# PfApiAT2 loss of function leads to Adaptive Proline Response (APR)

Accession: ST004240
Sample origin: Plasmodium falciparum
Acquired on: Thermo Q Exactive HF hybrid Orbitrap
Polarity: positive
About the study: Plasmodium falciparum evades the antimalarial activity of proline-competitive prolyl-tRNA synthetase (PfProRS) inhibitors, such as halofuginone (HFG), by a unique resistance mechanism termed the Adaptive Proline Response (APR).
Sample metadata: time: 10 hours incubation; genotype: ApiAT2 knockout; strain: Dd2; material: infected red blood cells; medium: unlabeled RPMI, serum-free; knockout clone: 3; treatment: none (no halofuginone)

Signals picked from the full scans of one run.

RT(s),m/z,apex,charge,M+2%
565,511.761,4.2e5,-,-
565,147.076,4.2e5,-,-
565,110.071,2.0e6,-,-
565,175.116,4.4e5,-,-
565,186.230,3.9e5,-,-
565,86.096,6.3e5,-,-
566,186.218,7.3e5,-,-
566,251.096,3.4e5,-,-
566,187.218,2.9e5,-,-
566,110.071,2.5e6,-,-
566,125.986,2.1e6,-,-
566,115.087,1.6e6,-,-
566,70.065,8.2e5,-,-
566,490.250,4.5e5,1,-
566,128.071,3.1e5,-,-
566,186.213,4.4e5,-,-
567,102.128,1.8e6,-,-
567,103.123,5.5e5,-,-
567,214.080,4.6e5,-,-
567,84.960,9.1e5,-,-
568,124.087,8.9e5,-,-
568,143.997,5.9e5,-,-
568,125.986,2.1e6,-,-
569,184.986,2.5e6,-,-
569,181.988,2.0e6,1,4
569,141.958,1.7e6,-,-
569,143.959,1.5e6,1,45
569,158.972,1.0e6,-,-
569,186.981,1.0e6,-,-
569,161.969,9.2e5,-,-
569,140.996,8.5e5,-,-
569,139.988,8.5e5,-,-
569,130.933,7.8e5,-,-
569,159.969,7.4e5,-,-
569,174.957,6.4e5,-,-
569,171.959,6.3e5,-,-
569,500.838,4.8e5,1,29
569,186.214,4.7e5,-,-
569,133.930,4.3e5,-,-
569,214.079,4.1e5,-,-
569,172.956,3.2e5,-,-
569,117.102,3.2e5,-,-
569,120.102,3.1e5,-,-
569,142.991,3.0e5,-,-
569,141.983,3.0e5,-,-
569,131.930,3.0e5,-,-
569,84.081,2.9e5,-,-
569,163.965,2.8e5,-,-
569,176.953,2.8e5,-,-
569,144.982,1.4e6,1,48
569,152.070,4.5e5,-,-
569,87.092,3.6e5,-,-
570,103.123,1.9e6,-,-
570,523.855,3.2e5,-,-
570,227.114,1.3e6,-,-
570,186.230,3.8e5,-,-
571,146.165,2.6e6,-,-
571,110.071,2.5e6,-,-
571,103.123,2.1e6,1,-
571,417.197,1.7e6,1,-
571,178.059,1.7e6,-,-
571,84.081,1.7e6,-,-
571,194.032,4.1e5,-,-
572,131.090,2.5e6,1,-
573,277.127,2.8e5,-,-
573,118.065,8.4e5,1,-
573,191.077,7.6e5,-,-
573,129.102,2.4e6,1,-
573,255.145,1.6e6,-,-
573,231.065,4.9e5,-,-
574,347.121,1.3e6,1,7
574,148.110,5.5e5,-,-
574,149.023,4.0e5,-,-
574,253.634,3.1e5,2,-
574,247.184,3.9e5,-,-
574,331.147,2.9e6,1,-
574,204.134,5.8e5,-,-
574,291.155,3.0e5,-,-
575,246.181,3.0e6,-,-
575,226.116,3.7e5,-,-
575,268.163,3.7e5,-,-
575,406.169,3.0e5,-,-
576,102.128,1.8e6,-,-
576,186.230,3.8e5,-,-
576,235.080,2.4e6,1,-
577,385.191,5.7e5,1,-
577,319.072,5.4e5,-,-
577,186.213,4.1e5,-,-
578,163.133,1.8e6,-,-
578,110.071,1.2e6,-,-
578,251.054,7.9e5,-,-
578,186.213,4.9e5,-,-
579,125.986,1.7e6,-,-
580,203.139,5.2e5,1,-
580,104.107,9.1e5,-,-
581,146.165,2.2e6,-,-
581,125.986,2.0e6,-,-
581,102.128,1.7e6,-,-
581,124.087,9.7e5,-,-
581,298.150,8.0e5,1,-
581,186.229,4.4e5,-,-
581,187.218,2.8e5,-,-
581,163.133,1.9e6,-,-
582,118.065,8.2e5,-,-
582,186.214,4.8e5,-,-
582,141.066,3.9e5,-,-
583,118.086,2.7e6,-,-
583,118.065,8.4e5,-,-
584,167.013,8.7e5,-,-
584,124.087,8.5e5,-,-
584,186.230,4.1e5,-,-
585,118.086,2.6e6,-,-
585,89.107,1.7e6,-,-
585,146.165,2.4e6,-,-
585,102.128,1.7e6,-,-
585,104.107,7.3e5,-,-
585,234.144,5.0e5,1,-
586,156.077,1.5e6,-,-
586,75.100,8.2e5,-,-
588,104.107,6.8e5,-,-
588,214.079,4.4e5,-,-
588,102.128,1.8e6,-,-
588,84.960,6.3e5,-,-
588,302.152,2.9e5,2,-
588,186.213,4.8e5,-,-
589,215.088,3.0e5,-,-
590,102.128,1.9e6,-,-
590,124.087,8.5e5,-,-
590,104.107,7.6e5,-,-
590,145.051,3.6e5,-,-
591,186.230,4.2e5,-,-
591,102.128,1.6e6,-,-
592,123.056,1.7e6,-,-
592,161.128,1.3e6,-,-
592,186.229,4.1e5,-,-
593,133.059,3.3e5,-,-
593,102.128,1.8e6,-,-
593,268.110,5.1e5,-,-
593,123.069,3.4e5,-,-
593,72.081,1.8e6,-,-
593,266.109,9.9e5,-,-
593,145.051,6.1e5,-,-
593,186.212,4.6e5,-,-
594,215.088,3.2e5,-,-
594,214.098,3.4e5,-,-
594,118.086,1.9e6,-,-
594,251.629,6.6e5,2,-
594,131.162,6.6e5,-,-
594,156.149,3.1e5,-,-
595,262.139,2.3e6,1,-
595,219.134,1.2e6,1,-
595,187.218,2.8e5,-,-
595,376.255,4.9e5,1,-
595,118.087,1.5e6,-,-
596,163.133,1.8e6,-,-
596,125.986,1.4e6,-,-
596,189.173,3.6e5,-,-
597,239.139,8.6e5,-,-
598,262.645,1.1e6,2,-
598,72.081,2.0e6,-,-
598,261.088,4.9e5,-,-
598,186.213,4.6e5,-,-
598,70.065,2.8e5,-,-
598,104.107,2.4e6,1,-
598,116.071,1.8e6,-,-
598,239.106,1.2e6,-,-
598,159.969,6.5e5,-,-
598,90.977,3.9e5,-,-
598,184.986,3.6e5,-,-
598,142.948,2.9e5,-,-
599,84.960,5.8e5,-,-
599,146.165,2.7e6,-,-
599,118.086,2.0e6,-,-
599,116.071,1.5e6,-,-
600,141.000,2.3e6,-,-
600,102.128,1.6e6,-,-
600,275.207,9.2e5,1,-
600,362.758,8.5e5,1,-
601,72.081,2.3e6,-,-
601,171.149,1.1e6,1,-
601,277.158,3.2e5,-,-
601,363.261,2.9e5,2,-
601,72.081,2.0e6,-,-
601,104.107,1.6e6,-,-
602,200.176,5.2e5,1,-
602,143.154,2.8e5,-,-
602,118.086,2.1e6,-,-
602,125.986,1.4e6,-,-
602,141.958,1.1e6,1,-
602,186.230,5.1e5,-,-
602,517.261,3.2e5,1,-
602,259.134,4.5e5,-,-
602,83.060,3.5e5,-,-
603,102.128,1.8e6,-,-
603,144.982,6.2e5,-,-
604,118.086,2.2e6,-,-
604,446.260,2.8e5,-,-
604,118.065,7.7e5,-,-
604,186.213,4.3e5,-,-
605,223.634,1.0e6,1,-
605,124.087,6.4e5,-,-
606,72.081,1.9e6,-,-
606,125.986,1.3e6,-,-
606,124.087,7.1e5,-,-
606,118.086,2.1e6,-,-
606,118.065,8.5e5,-,-
607,136.589,4.0e5,-,-
607,102.128,1.7e6,-,-
607,244.111,3.1e5,-,-
607,129.139,4.3e5,-,-
608,124.087,7.0e5,-,-
608,163.133,1.9e6,-,-
608,116.071,1.1e6,-,-
608,186.213,4.8e5,-,-
608,125.986,1.5e6,-,-
608,272.171,1.3e6,1,-
609,72.081,1.7e6,-,-
609,124.087,7.1e5,-,-
609,136.589,5.5e5,-,-
609,324.212,7.6e5,-,-
609,102.128,1.6e6,-,-
609,327.681,3.7e5,2,-
611,257.197,4.4e5,-,-
611,124.087,6.5e5,-,-
614,72.081,1.4e6,-,-
614,118.065,8.5e5,-,-
614,215.618,6.3e5,-,-
614,186.213,5.0e5,-,-
614,118.086,2.1e6,-,-
614,124.087,7.1e5,-,-
614,125.986,1.3e6,-,-
614,309.228,1.1e6,1,-
614,104.107,8.4e5,-,-
614,129.139,3.2e5,-,-
614,362.758,3.1e5,2,-
615,75.100,8.3e5,-,-
615,253.129,1.7e6,1,-
615,102.128,1.6e6,-,-
615,104.107,8.3e5,-,-
616,122.587,1.6e6,-,-
616,186.214,4.4e5,-,-
617,122.587,2.4e6,-,-
617,118.065,8.0e5,-,-
617,130.086,7.1e5,1,-
617,147.113,6.5e5,1,-
617,282.121,3.2e5,-,-
617,266.147,1.5e6,1,-
617,125.986,1.3e6,-,-
617,70.065,4.5e5,-,-
617,116.071,1.0e6,-,-
617,123.088,3.1e5,-,-
618,186.230,4.7e5,-,-
618,147.076,2.8e5,-,-
619,293.233,3.3e5,-,-
619,163.133,1.9e6,-,-
619,141.958,9.1e5,-,-
619,75.100,7.6e5,-,-
619,118.065,8.0e5,1,-
620,118.086,1.9e6,-,-
620,384.771,4.3e5,2,-
620,186.213,5.0e5,-,-
621,214.080,4.7e5,-,-
621,214.081,4.1e5,-,-
622,118.086,2.0e6,-,-
622,188.115,1.0e6,2,-
622,375.223,3.7e5,1,-
623,400.148,5.4e5,1,-
623,118.086,2.0e6,-,-
624,125.986,1.2e6,-,-
624,72.081,1.1e6,-,-
624,156.149,5.9e5,-,-
624,104.107,1.1e6,-,-
625,259.249,3.1e5,-,-
626,124.087,5.7e5,-,-
626,186.213,5.0e5,-,-
627,124.087,6.2e5,-,-
627,186.230,4.8e5,-,-
627,144.982,6.0e5,1,-
627,72.081,9.6e5,-,-
628,229.154,2.2e6,1,-
628,102.128,1.8e6,-,-
628,72.081,1.2e6,-,-
628,118.086,2.1e6,-,-
628,124.087,6.4e5,-,-
628,131.162,6.0e5,-,-
628,186.213,5.5e5,-,-
629,351.205,9.2e5,1,-
629,252.144,4.7e5,1,-
629,75.100,7.4e5,-,-
630,154.134,4.3e5,1,-
630,220.105,3.1e5,-,-
630,104.107,8.0e5,-,-
631,83.060,4.2e5,-,-
631,199.127,4.1e5,-,-
631,72.081,7.6e5,-,-
631,278.207,4.1e5,1,-
631,236.079,3.3e5,-,-
632,118.086,2.0e6,-,-
632,129.139,8.1e5,-,-
633,72.081,1.0e6,-,-
633,102.128,1.6e6,-,-
633,124.087,6.8e5,-,-
633,248.197,3.9e5,-,-
634,113.107,1.1e6,1,-
634,215.088,3.4e5,-,-
634,72.081,1.3e6,-,-
634,141.958,9.1e5,-,-
634,384.771,4.3e5,2,-
636,72.081,2.1e6,-,-
636,112.112,2.1e6,-,-
636,104.107,2.2e6,1,-
636,118.065,8.8e5,-,-
636,186.213,5.4e5,-,-
636,102.128,1.6e6,-,-
636,125.986,1.4e6,-,-
636,148.171,3.1e5,-,-
637,247.212,1.9e6,-,-
637,187.218,3.0e5,-,-
638,233.197,6.6e5,1,-
638,146.159,2.7e6,-,-
638,130.142,2.4e6,-,-
638,75.092,1.2e6,-,-
638,246.090,2.9e5,-,-
639,84.081,8.5e5,-,-
639,73.084,4.8e5,-,-
639,230.117,5.6e5,-,-
639,129.143,4.1e5,-,-
639,129.133,3.6e5,-,-
640,203.223,2.1e6,1,-
640,168.147,2.8e6,-,-
640,89.060,3.5e5,-,-
640,250.085,3.4e5,-,-
641,73.084,4.8e5,-,-
641,228.134,2.9e5,-,-
642,75.092,2.2e6,-,-
642,70.065,3.2e5,-,-
642,248.090,6.3e5,-,-
643,104.107,9.4e5,-,-
643,84.960,5.8e5,-,-
644,70.065,3.8e5,-,-
644,102.128,1.5e6,-,-
644,185.116,3.6e5,-,-
644,146.179,4.0e5,-,-
644,146.150,3.4e5,-,-
645,160.181,1.4e6,1,-
645,70.065,2.9e5,-,-
645,203.186,8.4e5,1,-
646,102.128,1.6e6,-,-
646,146.152,2.9e5,-,-
646,347.228,5.1e5,-,-
646,186.213,4.5e5,-,-
647,75.100,9.1e5,-,-
647,619.352,5.0e5,3,-
647,214.079,4.4e5,-,-
648,216.096,3.0e5,-,-
648,73.084,3.5e5,-,-
648,289.158,1.3e6,2,-
648,619.018,5.4e5,-,-
649,186.213,5.4e5,-,-
651,171.113,3.2e5,-,-
652,186.214,4.6e5,-,-
653,163.133,2.1e6,-,-
653,102.128,1.7e6,-,-
653,186.230,5.3e5,-,-
653,186.228,4.2e5,-,-
653,70.065,3.4e5,-,-
653,236.168,5.4e5,2,-
654,141.958,1.0e6,-,-
654,214.081,3.8e5,-,-
654,186.214,5.0e5,-,-
655,75.092,5.0e5,-,-
655,70.065,2.9e5,-,-
656,102.128,1.5e6,-,-
657,112.112,2.9e6,-,-
658,112.112,2.9e6,-,-
658,186.230,5.5e5,-,-
658,124.087,5.5e5,-,-
658,321.700,1.7e6,2,-
658,118.086,1.3e6,-,-
659,293.189,2.4e6,2,-
660,72.081,2.9e6,-,-
660,350.720,5.2e5,2,-
661,123.595,8.5e5,-,-
661,102.128,1.6e6,-,-
662,118.086,1.4e6,-,-
663,83.060,3.4e5,-,-
663,214.100,4.4e5,-,-
663,125.986,1.4e6,-,-
663,116.071,1.0e6,-,-
663,186.230,5.7e5,-,-
663,124.087,5.4e5,-,-
663,249.184,4.4e5,-,-
663,75.100,8.0e5,-,-
664,141.958,1.2e6,-,-
665,300.197,6.6e5,2,-
666,112.112,2.2e6,-,-
666,146.160,7.3e5,-,-
666,112.112,2.1e6,-,-
666,205.155,3.7e5,-,-
667,214.079,4.7e5,-,-
